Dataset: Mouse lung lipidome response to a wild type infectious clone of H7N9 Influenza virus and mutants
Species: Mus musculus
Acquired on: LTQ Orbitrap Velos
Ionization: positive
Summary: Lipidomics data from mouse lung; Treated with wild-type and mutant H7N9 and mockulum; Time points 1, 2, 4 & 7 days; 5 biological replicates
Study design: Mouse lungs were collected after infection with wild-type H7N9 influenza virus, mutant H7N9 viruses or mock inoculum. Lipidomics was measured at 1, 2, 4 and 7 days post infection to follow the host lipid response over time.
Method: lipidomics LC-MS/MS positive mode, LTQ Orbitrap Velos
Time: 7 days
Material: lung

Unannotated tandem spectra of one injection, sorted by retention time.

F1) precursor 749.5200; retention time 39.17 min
# major (over 50%)
184.045 / 577.604 / 731.544
# moderate (10 to 50%)
185.020 / 338.364 / 364.390 / 365.338 / 390.428 / 391.288 / 453.440 / 463.366 / 575.610 / 623.643 / 651.611 / 686.665 / 689.648 / 690.568 / 704.673 / 732.568
# minor (up to 10%)
269.288 / 311.155 / 654.437

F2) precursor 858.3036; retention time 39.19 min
# major (over 50%)
673.558
# moderate (10 to 50%)
283.047 / 770.773 / 771.632 / 840.653
# minor (up to 10%)
184.057 / 207.987 / 498.495 / 575.545 / 576.535 / 597.624 / 598.655 / 622.544 / 623.510 / 651.611 / 652.547 / 671.713 / 672.720 / 685.467 / 727.673 / 760.655 / 839.640

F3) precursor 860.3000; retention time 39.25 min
# major (over 50%)
675.702 / 842.608
# moderate (10 to 50%)
207.940 / 600.532 / 675.012 / 688.614 / 762.614 / 773.625 / 802.763 / 841.633
# minor (up to 10%)
237.185 / 520.577 / 615.740 / 652.839 / 653.595 / 657.506 / 673.601 / 772.618 / 800.648 / 815.502 / 824.781 / 843.809

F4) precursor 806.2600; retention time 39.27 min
# major (over 50%)
505.131 / 743.231
# moderate (10 to 50%)
281.087 / 282.170 / 283.101 / 297.117 / 299.023 / 341.033 / 342.974 / 355.140 / 357.130 / 371.131 / 373.159 / 429.130 / 430.148 / 431.182 / 445.200 / 446.339 / 447.239 / 503.219 / 504.187 / 742.213

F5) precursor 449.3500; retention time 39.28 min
# major (over 50%)
141.097 / 142.116 / 290.181 / 291.152
# moderate (10 to 50%)
85.107 / 99.078 / 143.082 / 289.199 / 308.257 / 309.238
# minor (up to 10%)
83.112 / 101.131 / 149.088 / 150.060 / 151.028 / 291.789 / 307.205 / 313.348 / 386.197 / 431.294 / 433.310

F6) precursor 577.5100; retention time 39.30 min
# major (over 50%)
263.232 / 264.234 / 320.287 / 321.284
# moderate (10 to 50%)
121.164 / 123.100 / 135.070 / 149.088 / 161.189 / 163.147 / 175.149 / 176.114 / 189.182 / 239.221 / 240.203 / 241.195 / 245.210 / 246.244 / 265.250 / 319.283 / 503.520 / 521.636

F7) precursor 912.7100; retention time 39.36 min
# major (over 50%)
649.604 / 652.540 / 792.628 / 894.691
# moderate (10 to 50%)
399.370 / 570.402 / 653.285 / 727.684 / 734.744 / 793.660 / 825.525 / 849.632 / 877.689 / 895.728
# minor (up to 10%)
287.033 / 495.074 / 606.600 / 754.577 / 775.544 / 838.845 / 867.702 / 876.432

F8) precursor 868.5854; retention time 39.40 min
# major (over 50%)
575.609 / 651.633 / 683.682
# moderate (10 to 50%)
805.581 / 808.651 / 850.641
# minor (up to 10%)
385.323 / 510.336 / 531.341 / 563.552 / 576.584 / 624.593 / 627.640 / 654.612 / 696.571 / 700.269 / 787.565 / 807.659 / 810.708 / 824.532 / 849.967 / 851.717

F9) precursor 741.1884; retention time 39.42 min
# major (over 50%)
681.504
# moderate (10 to 50%)
184.006 / 485.382 / 600.564 / 607.415 / 643.639 / 678.549 / 682.726 / 697.323 / 705.598 / 722.668 / 723.640
# minor (up to 10%)
433.186 / 471.153 / 473.417 / 524.471 / 547.522 / 587.624 / 627.446 / 636.137 / 642.670 / 706.316

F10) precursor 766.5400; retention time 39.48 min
# major (over 50%)
549.640 / 625.617
# moderate (10 to 50%)
184.124 / 437.376 / 748.731 / 749.668
# minor (up to 10%)
388.387 / 403.375 / 406.387 / 526.508 / 548.748 / 581.627 / 623.742 / 624.616 / 642.509 / 666.613 / 667.618 / 668.702 / 703.715 / 706.634 / 707.609 / 721.692

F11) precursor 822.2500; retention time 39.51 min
# major (over 50%)
649.546 / 804.587
# moderate (10 to 50%)
183.969 / 221.903 / 575.553 / 604.702 / 627.712 / 637.615 / 648.632 / 650.539 / 803.728
# minor (up to 10%)
602.688 / 603.684 / 605.569 / 619.571 / 622.555 / 623.610 / 626.876 / 647.534 / 761.478 / 762.680 / 763.537

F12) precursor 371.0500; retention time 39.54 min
# major (over 50%)
195.035
# moderate (10 to 50%)
116.967 / 329.006
# minor (up to 10%)
118.983 / 159.014 / 161.030 / 192.896 / 252.953 / 268.948 / 285.008 / 295.000 / 310.995 / 353.042 / 355.068 / 371.053

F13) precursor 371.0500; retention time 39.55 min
# major (over 50%)
355.038
# moderate (10 to 50%)
259.155 / 328.963
# minor (up to 10%)
128.948 / 146.978 / 195.008 / 241.124 / 268.945 / 294.959 / 310.997 / 325.243 / 353.119 / 356.059

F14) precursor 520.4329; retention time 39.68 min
# major (over 50%)
475.307 / 502.379 / 503.370
# moderate (10 to 50%)
137.049 / 155.155 / 264.193 / 282.098 / 419.275 / 447.441 / 457.187 / 461.684 / 474.348 / 485.282 / 501.523 / 504.216 / 511.885
# minor (up to 10%)
327.135 / 433.249 / 439.483 / 460.491 / 476.341 / 484.465

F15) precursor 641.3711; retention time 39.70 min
# major (over 50%)
194.963
# moderate (10 to 50%)
623.552
# minor (up to 10%)
311.254 / 341.351 / 355.284 / 357.429 / 371.204 / 433.225 / 437.347 / 455.368 / 456.423 / 509.775 / 553.723 / 577.693 / 578.653 / 581.449 / 583.349 / 595.757 / 605.607 / 609.457 / 622.474 / 624.411

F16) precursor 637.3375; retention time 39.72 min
# major (over 50%)
431.201
# moderate (10 to 50%)
297.091 / 353.175 / 367.188 / 375.108 / 581.260
# minor (up to 10%)
173.072 / 215.126 / 229.035 / 267.188 / 281.145 / 285.125 / 311.110 / 315.201 / 319.040 / 337.172 / 355.249 / 376.040 / 385.228 / 417.191 / 432.136 / 619.628

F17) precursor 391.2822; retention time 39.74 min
# major (over 50%)
148.972 / 279.115
# moderate (10 to 50%)
113.093 / 167.029 / 261.052 / 373.301
# minor (up to 10%)
233.143 / 259.732 / 279.942 / 289.338 / 355.393 / 374.280

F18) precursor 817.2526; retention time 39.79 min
# major (over 50%)
184.072 / 198.973
# moderate (10 to 50%)
513.258
# minor (up to 10%)
94.074 / 133.928 / 154.122 / 191.880 / 222.165 / 249.177 / 284.179 / 300.026 / 349.414 / 509.158 / 537.246 / 566.244

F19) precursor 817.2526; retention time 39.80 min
# major (over 50%)
198.964 / 599.591 / 600.601 / 631.619 / 632.715 / 645.641
# moderate (10 to 50%)
184.045 / 327.296 / 463.318 / 537.358 / 641.657 / 663.646 / 742.545 / 743.437 / 798.789 / 799.699
# minor (up to 10%)
401.306 / 697.688 / 716.491 / 719.576 / 770.950 / 797.574

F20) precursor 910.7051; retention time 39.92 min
# major (over 50%)
650.549 / 791.551
# moderate (10 to 50%)
283.041 / 284.045 / 479.264 / 575.562 / 604.559 / 609.547 / 628.657 / 648.548 / 649.607 / 651.521 / 725.708 / 792.705 / 825.657 / 833.923 / 852.631 / 853.528 / 892.610 / 893.677
# minor (up to 10%)
629.722 / 823.716

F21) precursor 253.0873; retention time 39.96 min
# major (over 50%)
195.045 / 210.969 / 235.182
# moderate (10 to 50%)
59.051 / 193.070 / 197.206 / 207.217 / 217.186
# minor (up to 10%)
115.112 / 137.059 / 143.051 / 147.128 / 151.154 / 163.112 / 168.920 / 171.038 / 175.125 / 177.217 / 179.094 / 181.150 / 189.132 / 236.219

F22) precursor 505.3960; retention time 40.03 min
# major (over 50%)
460.384
# moderate (10 to 50%)
155.179 / 281.064 / 283.058 / 459.518 / 487.345
# minor (up to 10%)
156.063 / 183.111 / 307.214 / 343.051 / 367.209 / 383.831 / 388.292 / 395.020 / 407.469 / 415.919 / 418.072 / 429.376 / 432.103 / 469.436 / 488.215 / 489.246

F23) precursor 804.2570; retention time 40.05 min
# major (over 50%)
371.100 / 429.091 / 503.088
# moderate (10 to 50%)
184.103 / 281.003 / 297.024 / 341.067 / 355.033 / 445.189 / 519.272 / 619.608 / 717.526 / 741.166 / 745.635 / 761.577 / 786.757
# minor (up to 10%)
266.997 / 389.037 / 609.662 / 632.642 / 663.665 / 785.718

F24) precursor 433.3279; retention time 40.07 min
# major (over 50%)
127.072 / 141.074 / 275.091 / 289.171
# moderate (10 to 50%)
99.078 / 148.963 / 293.160 / 307.187 / 320.904 / 322.928 / 415.367
# minor (up to 10%)
208.965 / 211.103 / 275.712 / 313.339 / 318.901 / 321.940 / 345.116 / 370.198 / 388.329 / 414.500 / 416.353

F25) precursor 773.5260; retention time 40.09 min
# major (over 50%)
183.990 / 601.633 / 755.620
# moderate (10 to 50%)
184.973 / 433.328 / 434.266 / 435.285 / 491.334 / 714.666 / 756.570
# minor (up to 10%)
390.346 / 391.301 / 419.234 / 460.328 / 461.369 / 469.401 / 509.391 / 649.642 / 675.601 / 685.522 / 713.705 / 717.321

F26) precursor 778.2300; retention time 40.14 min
# major (over 50%)
183.983 / 743.116
# moderate (10 to 50%)
361.236 / 418.300 / 505.059 / 760.659
# minor (up to 10%)
280.990 / 355.038 / 371.079 / 373.078 / 390.302 / 429.147 / 431.104 / 445.171 / 447.163 / 503.053 / 504.113 / 521.248 / 593.306 / 637.561 / 741.714 / 759.572

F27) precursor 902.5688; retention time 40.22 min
# major (over 50%)
817.662
# moderate (10 to 50%)
815.638
# minor (up to 10%)
286.935 / 455.485 / 456.463 / 469.496 / 470.465 / 601.661 / 618.226 / 639.623 / 717.768 / 791.671 / 804.121 / 816.697 / 818.687 / 820.618 / 839.691 / 842.753 / 844.716 / 870.680 / 884.685 / 885.691

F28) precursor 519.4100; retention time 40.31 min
# major (over 50%)
501.521
# moderate (10 to 50%)
281.150 / 459.529 / 461.363 / 474.336 / 475.312 / 502.498 / 503.277
# minor (up to 10%)
253.207 / 255.202 / 265.118 / 341.420 / 387.360 / 415.230 / 429.206 / 431.388 / 435.245 / 456.415 / 483.466 / 484.424 / 487.414 / 504.272

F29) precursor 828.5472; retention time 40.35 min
# major (over 50%)
183.964
# moderate (10 to 50%)
643.608 / 741.591 / 810.594
# minor (up to 10%)
184.783 / 385.255 / 443.264 / 444.386 / 588.271 / 642.670 / 645.548 / 656.595 / 687.714 / 729.489 / 742.567 / 743.522 / 768.630 / 769.566 / 770.734 / 792.630 / 809.708 / 811.556

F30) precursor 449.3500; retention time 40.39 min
# major (over 50%)
141.070 / 142.093 / 290.182 / 291.148
# moderate (10 to 50%)
86.113 / 99.077 / 143.063 / 289.106 / 308.147 / 309.162
# minor (up to 10%)
100.103 / 148.959 / 149.951 / 151.008 / 307.291 / 313.340 / 389.333 / 393.216 / 404.263 / 431.322 / 432.471 / 433.117

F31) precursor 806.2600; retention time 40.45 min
# major (over 50%)
621.699 / 787.697 / 788.634
# moderate (10 to 50%)
184.054 / 311.314 / 341.294 / 342.344 / 371.249 / 385.267 / 386.365 / 429.087 / 445.338 / 505.210 / 620.662 / 665.695 / 701.725 / 718.633 / 719.644 / 743.165
# minor (up to 10%)
503.188 / 746.693 / 747.659

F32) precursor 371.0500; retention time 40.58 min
# major (over 50%)
328.972 / 355.043
# moderate (10 to 50%)
129.008 / 146.996 / 194.981 / 241.090 / 259.131 / 294.975 / 311.000 / 353.225
# minor (up to 10%)
111.052 / 203.026 / 237.071 / 253.075 / 268.300 / 269.002 / 287.036 / 312.932 / 325.203 / 326.297 / 329.808 / 352.274

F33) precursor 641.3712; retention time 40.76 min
# major (over 50%)
194.963
# moderate (10 to 50%)
456.402 / 623.540 / 624.573
# minor (up to 10%)
341.403 / 353.393 / 354.408 / 369.326 / 434.276 / 477.479 / 517.561 / 543.484 / 560.586 / 578.229 / 578.959 / 581.426 / 583.351 / 584.425 / 595.715 / 596.636 / 605.421 / 622.580

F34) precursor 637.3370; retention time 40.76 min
# major (over 50%)
637.343
# moderate (10 to 50%)
311.139 / 367.201 / 431.172
# minor (up to 10%)
99.026 / 147.116 / 225.066 / 243.017 / 255.077 / 281.129 / 293.129 / 297.123 / 315.134 / 319.048 / 337.191 / 353.186 / 375.110 / 385.212 / 417.157 / 449.129 / 525.172 / 581.233

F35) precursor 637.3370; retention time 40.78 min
# major (over 50%)
431.147
# moderate (10 to 50%)
367.194 / 375.086 / 581.246 / 637.340
# minor (up to 10%)
225.134 / 281.075 / 311.092 / 315.159 / 318.992 / 327.195 / 337.215 / 353.121 / 371.155 / 376.013 / 385.164 / 417.125 / 432.084 / 449.125 / 525.154 / 605.408 / 619.494

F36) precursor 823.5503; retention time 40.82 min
# major (over 50%)
184.072 / 305.979
# moderate (10 to 50%)
104.106 / 120.965 / 222.012 / 311.237 / 341.303 / 385.269
# minor (up to 10%)
95.085 / 109.101 / 146.980 / 171.115 / 185.076 / 206.054 / 213.161 / 246.905 / 265.990 / 293.226 / 397.429 / 485.326 / 646.455 / 651.739

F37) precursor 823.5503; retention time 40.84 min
# major (over 50%)
805.585
# moderate (10 to 50%)
305.960 / 311.302 / 341.342 / 385.284 / 638.686 / 651.691 / 721.762 / 764.662 / 765.700 / 787.592 / 806.545
# minor (up to 10%)
183.973 / 222.027 / 293.192 / 465.330 / 601.445 / 624.701 / 628.708 / 699.068 / 763.771 / 780.521

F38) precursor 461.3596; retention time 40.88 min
# major (over 50%)
99.054 / 141.032 / 155.015 / 289.080 / 303.105 / 307.145 / 321.176
# moderate (10 to 50%)
83.081 / 85.097 / 149.061 / 166.922
# minor (up to 10%)
97.103 / 113.089 / 299.127 / 308.019 / 321.984 / 370.276 / 405.379 / 429.493 / 442.466 / 443.390 / 444.177

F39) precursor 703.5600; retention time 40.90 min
# major (over 50%)
184.037
# moderate (10 to 50%)
185.021 / 186.019 / 685.651
# minor (up to 10%)
686.818

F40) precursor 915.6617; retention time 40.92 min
# major (over 50%)
286.988
# moderate (10 to 50%)
469.327
# minor (up to 10%)
92.075 / 118.935 / 146.116 / 164.851 / 209.032 / 304.998 / 342.956 / 388.047 / 454.388 / 490.452 / 548.929 / 610.579 / 770.469 / 808.911 / 860.235 / 860.421

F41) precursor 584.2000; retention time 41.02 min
# major (over 50%)
535.209
# moderate (10 to 50%)
237.059 / 239.073
# minor (up to 10%)
238.056 / 311.114 / 312.148 / 313.142 / 371.209 / 372.107 / 373.111 / 534.365 / 536.028

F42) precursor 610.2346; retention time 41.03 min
# major (over 50%)
355.068
# moderate (10 to 50%)
149.044 / 184.072 / 221.083 / 239.093 / 281.049 / 285.008 / 299.060 / 400.982
# minor (up to 10%)
104.106 / 167.055 / 185.076 / 225.042 / 237.078 / 266.997 / 268.978 / 283.262 / 344.973 / 415.034 / 418.992 / 489.054 / 549.333

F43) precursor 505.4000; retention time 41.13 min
# major (over 50%)
460.509 / 487.441
# moderate (10 to 50%)
221.156 / 283.150 / 459.539 / 488.477
# minor (up to 10%)
155.165 / 171.135 / 191.111 / 281.111 / 301.144 / 341.405 / 347.342 / 358.328 / 379.782 / 400.492 / 407.353 / 441.495 / 442.498 / 445.287 / 486.469 / 496.929

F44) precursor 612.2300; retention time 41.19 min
# major (over 50%)
357.096 / 555.323 / 556.378
# moderate (10 to 50%)
203.198 / 269.239 / 307.352 / 355.110 / 356.162 / 535.233
# minor (up to 10%)
237.179 / 270.181 / 281.079 / 283.147 / 287.336 / 373.132 / 499.354 / 500.433 / 531.525 / 579.165 / 593.636 / 594.509 / 595.411

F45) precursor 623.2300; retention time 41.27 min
# major (over 50%)
313.260 / 567.346 / 605.508
# moderate (10 to 50%)
161.165 / 169.075 / 181.164 / 201.125 / 211.174 / 239.209 / 293.246 / 337.364 / 367.325 / 371.163 / 511.339 / 560.662 / 563.438 / 565.577 / 566.690 / 577.482 / 578.521 / 604.456 / 606.449

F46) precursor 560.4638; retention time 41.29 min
# major (over 50%)
461.382
# moderate (10 to 50%)
497.252 / 542.535 / 543.542
# minor (up to 10%)
123.019 / 237.133 / 255.068 / 311.330 / 403.309 / 422.957 / 431.115 / 462.282 / 479.443 / 480.247 / 487.339 / 500.051 / 502.395 / 503.284 / 515.224 / 525.118 / 541.923 / 544.196

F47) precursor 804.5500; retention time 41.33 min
# major (over 50%)
184.011
# moderate (10 to 50%)
444.311 / 619.551 / 786.619
# minor (up to 10%)
280.992 / 355.164 / 361.271 / 371.250 / 387.291 / 418.300 / 429.097 / 445.158 / 503.182 / 519.197 / 538.365 / 564.331 / 605.685 / 663.603 / 717.611 / 741.190 / 745.585 / 787.612

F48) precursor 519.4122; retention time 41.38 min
# major (over 50%)
500.519 / 501.549
# minor (up to 10%)
262.310 / 280.311 / 281.153 / 313.251 / 389.419 / 392.415 / 393.284 / 399.149 / 431.349 / 465.449 / 473.380 / 474.359 / 483.445 / 484.558 / 502.948

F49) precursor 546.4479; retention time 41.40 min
# major (over 50%)
447.295
# moderate (10 to 50%)
528.429 / 529.423
# minor (up to 10%)
123.062 / 195.186 / 211.102 / 289.096 / 349.341 / 398.292 / 407.364 / 416.693 / 441.316 / 442.272 / 448.184 / 449.439 / 465.216 / 483.395 / 486.408 / 488.096 / 501.417 / 510.497 / 511.364

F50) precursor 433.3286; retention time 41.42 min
# major (over 50%)
126.987 / 141.017 / 275.087 / 289.062
# moderate (10 to 50%)
99.071 / 148.954 / 293.121 / 307.117 / 320.896 / 322.876 / 415.341
# minor (up to 10%)
166.912 / 208.956 / 210.990 / 239.074 / 318.998 / 321.884 / 344.983 / 370.305 / 375.335 / 388.270 / 416.322

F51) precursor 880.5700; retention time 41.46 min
# major (over 50%)
183.984
# moderate (10 to 50%)
185.026 / 793.600
# minor (up to 10%)
186.097 / 551.463 / 552.448 / 569.551 / 570.492 / 575.619 / 695.638 / 707.356 / 723.662 / 737.770 / 782.606 / 794.612 / 804.699 / 817.459 / 822.537 / 835.425 / 836.583 / 861.943 / 862.739

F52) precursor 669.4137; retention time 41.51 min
# major (over 50%)
613.452
# moderate (10 to 50%)
369.165 / 484.441 / 571.565 / 606.633 / 611.427 / 624.459 / 651.515
# minor (up to 10%)
195.033 / 365.255 / 432.066 / 497.370 / 504.218 / 544.676 / 557.243 / 563.238 / 564.250 / 593.428 / 609.426 / 623.686 / 650.588 / 652.491

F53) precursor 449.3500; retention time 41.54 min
# major (over 50%)
141.058 / 290.133 / 291.117
# moderate (10 to 50%)
85.090 / 99.110 / 100.077 / 142.088 / 143.138 / 289.128 / 308.170 / 309.167 / 431.469
# minor (up to 10%)
149.042 / 149.967 / 307.329 / 313.370 / 393.209 / 403.347 / 404.311 / 413.419 / 433.203 / 449.344

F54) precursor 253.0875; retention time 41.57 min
# major (over 50%)
194.992 / 211.017 / 235.139
# moderate (10 to 50%)
193.051 / 197.136 / 217.202
# minor (up to 10%)
97.081 / 100.109 / 112.980 / 122.942 / 139.011 / 147.064 / 149.110 / 153.170 / 169.031 / 196.007 / 199.076 / 207.180 / 209.163 / 212.053 / 225.265 / 236.214

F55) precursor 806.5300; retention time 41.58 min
# major (over 50%)
184.005 / 589.604 / 607.574 / 621.591 / 788.616
# moderate (10 to 50%)
185.114 / 194.977 / 341.345 / 342.382 / 385.292 / 533.544 / 665.655 / 687.584 / 701.494 / 705.493 / 719.546 / 724.598 / 787.891
# minor (up to 10%)
625.666 / 661.566 / 743.111 / 747.619

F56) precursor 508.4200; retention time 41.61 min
# major (over 50%)
149.022
# moderate (10 to 50%)
95.085 / 97.064 / 100.913 / 137.131 / 184.072 / 216.768 / 216.784 / 239.235 / 268.838 / 274.794 / 366.157 / 466.651 / 468.685 / 496.175

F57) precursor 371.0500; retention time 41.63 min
# major (over 50%)
195.035
# moderate (10 to 50%)
116.967 / 329.006
# minor (up to 10%)
118.983 / 159.014 / 161.030 / 192.896 / 237.081 / 252.953 / 268.948 / 285.008 / 295.000 / 310.995 / 353.042 / 355.068 / 371.053

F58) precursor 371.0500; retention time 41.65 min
# major (over 50%)
329.012 / 355.083
# moderate (10 to 50%)
128.973 / 147.031 / 195.000 / 241.190 / 259.182 / 311.037 / 353.028
# minor (up to 10%)
111.091 / 161.046 / 203.204 / 253.039 / 268.302 / 269.024 / 283.093 / 287.142 / 295.021 / 312.976 / 325.168 / 326.281 / 327.389

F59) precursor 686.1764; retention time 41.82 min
# major (over 50%)
355.068
# moderate (10 to 50%)
149.044 / 184.072 / 221.084 / 223.062 / 225.042 / 281.050 / 285.008 / 299.060 / 341.016 / 342.016 / 343.014 / 356.067 / 357.065 / 359.026 / 360.026 / 361.024 / 429.088 / 431.083
# minor (up to 10%)
167.054 / 239.091 / 430.086

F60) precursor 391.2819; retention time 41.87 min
# major (over 50%)
148.983 / 279.117
# moderate (10 to 50%)
113.071 / 166.998 / 261.111
# minor (up to 10%)
233.100 / 251.276 / 265.049 / 331.312 / 346.234 / 373.255 / 374.316
